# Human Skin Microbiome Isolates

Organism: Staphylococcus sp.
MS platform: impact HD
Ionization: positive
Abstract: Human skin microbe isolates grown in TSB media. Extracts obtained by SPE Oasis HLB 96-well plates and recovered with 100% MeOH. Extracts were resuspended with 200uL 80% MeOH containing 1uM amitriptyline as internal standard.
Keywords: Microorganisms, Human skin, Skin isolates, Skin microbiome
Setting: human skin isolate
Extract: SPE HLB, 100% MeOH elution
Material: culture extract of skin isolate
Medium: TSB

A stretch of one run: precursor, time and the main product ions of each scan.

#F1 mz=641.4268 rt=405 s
289.1310:100 317.1284:85 215.0522:79 261.0619:56 233.0643:55 307.0692:54 263.0772:50 279.0732:48 187.0553:36 219.0473:35

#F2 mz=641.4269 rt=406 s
289.1317:100 215.0521:79 317.1259:73 233.0646:61 307.0688:41 261.0619:38 187.0548:37 243.0482:32 263.0760:32 219.0484:28

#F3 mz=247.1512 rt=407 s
124.0598:100 148.0628:28 165.0896:12 107.0306:11 154.0502:8 98.0295:5 125.0639:5 83.0284:5 120.0530:5 65.9979:3

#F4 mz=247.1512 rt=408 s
124.0598:100 148.0632:27 107.0314:11 154.0505:11 165.0909:10 120.0535:9 83.0281:7 125.0649:6 189.0953:5 70.0320:4

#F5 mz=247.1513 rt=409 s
124.0596:100 148.0620:27 120.0539:15 107.0312:9 165.0904:8 154.0510:7 83.0269:6 125.0616:4 149.0665:2 66.0004:2

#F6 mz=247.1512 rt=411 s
124.0599:100 148.0627:27 154.0496:15 165.0906:14 120.0531:13 125.0631:11 107.0310:11 98.0295:5 189.0952:4 70.0304:3

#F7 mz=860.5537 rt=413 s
860.5532:100 858.5380:24 804.4949:4 858.1897:2 805.4896:1 857.1954:1 803.4827:1 194.9801:1

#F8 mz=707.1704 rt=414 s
707.1700:100 194.9825:7 299.2459:6 357.0583:4 355.0608:3 356.0614:3 299.0511:3 361.0210:3 301.0474:2 223.0458:2

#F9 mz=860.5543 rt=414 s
860.5532:100 858.5363:26 804.4880:3 805.4992:1 858.1876:1 802.4706:1 806.5024:1

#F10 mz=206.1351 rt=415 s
105.0400:100 103.0248:23 79.0208:12 150.0420:11 124.0606:9 121.0598:7 106.0478:6 77.0034:5

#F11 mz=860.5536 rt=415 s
860.5531:100 858.5372:34 804.4895:3 805.4997:2 802.4747:1 857.1982:1

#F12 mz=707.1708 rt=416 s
707.1707:100 194.9834:9 299.2478:6 357.0581:4 299.0537:3 355.0602:3 356.0586:3 361.0187:3 223.0476:3 300.0497:2

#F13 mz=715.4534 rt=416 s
194.9831:100 419.2117:51 299.2473:21 521.4507:17 715.4541:15 420.2150:11 712.1733:9 543.4352:7 522.4555:5 285.2307:4

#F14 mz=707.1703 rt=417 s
707.1696:100 194.9831:21 299.2461:14 311.2468:5 361.0164:4 299.0520:4 195.9885:4 355.0549:3 431.0731:3 356.0646:3

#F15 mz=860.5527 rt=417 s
860.5535:100 858.5383:56 804.4872:4 415.1713:2 802.4669:2 527.3057:2 471.2374:2 857.1992:2

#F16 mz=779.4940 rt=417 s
779.4951:100 777.4790:92 723.4270:6 721.4183:4 604.5367:2

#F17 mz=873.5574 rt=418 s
873.5587:100 645.3485:4 631.3279:3 816.4961:2 632.3345:2 817.4972:1 510.4539:1 184.0540:1 145.0239:1 646.3538:1

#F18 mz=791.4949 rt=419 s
791.4950:100 735.4316:5 171.0411:1 736.4381:1 194.9823:1 737.4511:1 661.3562:1 198.9559:1 603.5353:1 787.5418:1

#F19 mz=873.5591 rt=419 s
873.5599:100 631.3285:3 645.3472:3 816.4900:3 817.4944:2 537.4838:1 194.9818:1 285.2283:1 632.3301:1 633.3422:1

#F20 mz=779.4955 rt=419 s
779.4943:100 777.4786:64 721.4139:5 723.4363:4 722.4232:2 603.5331:1

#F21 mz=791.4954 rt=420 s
791.4949:100 735.4291:5 736.4343:2 661.3625:1 737.4391:1 194.9838:1

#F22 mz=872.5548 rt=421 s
872.5546:100 816.4901:3 631.3341:2 645.3460:2 299.2481:1 632.3321:1 817.4907:1 194.9859:1 818.4957:1 537.4917:1

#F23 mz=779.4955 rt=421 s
779.4945:100 777.4777:59 723.4332:6 721.4066:3 604.5344:3 279.1425:2 194.9854:1 339.2737:1 722.4293:1 725.4302:1

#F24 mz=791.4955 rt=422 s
791.4957:100 735.4326:5 736.4367:2 661.3567:1 737.4381:1

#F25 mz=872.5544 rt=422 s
872.5536:100 816.4988:3 645.3442:2 194.9836:2 299.2439:2 703.4528:1 817.4971:1 631.3224:1 646.3559:1 632.3250:1

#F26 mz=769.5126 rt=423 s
333.0867:100 389.1514:65 445.2171:60 379.0950:55 315.0755:54 351.0985:49 194.9834:42 269.0663:35 287.0797:30 343.1436:29

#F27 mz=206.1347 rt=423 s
105.0398:100 124.0595:13 148.0619:11 150.0413:7 91.0223:5 79.0207:5 103.0244:5 204.0414:4

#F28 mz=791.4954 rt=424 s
791.4952:100 735.4326:5 736.4370:2 661.3556:1 737.4394:1

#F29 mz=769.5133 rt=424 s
333.0870:100 389.1520:73 445.2168:72 379.0949:61 315.0741:57 351.0976:56 269.0664:54 194.9831:45 287.0788:43 371.1422:39

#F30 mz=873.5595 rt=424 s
873.5579:100 194.9836:8 791.4972:5 816.4900:4 703.4452:3 645.3573:2 299.2448:2 631.3367:2 737.4398:2 162.0518:2
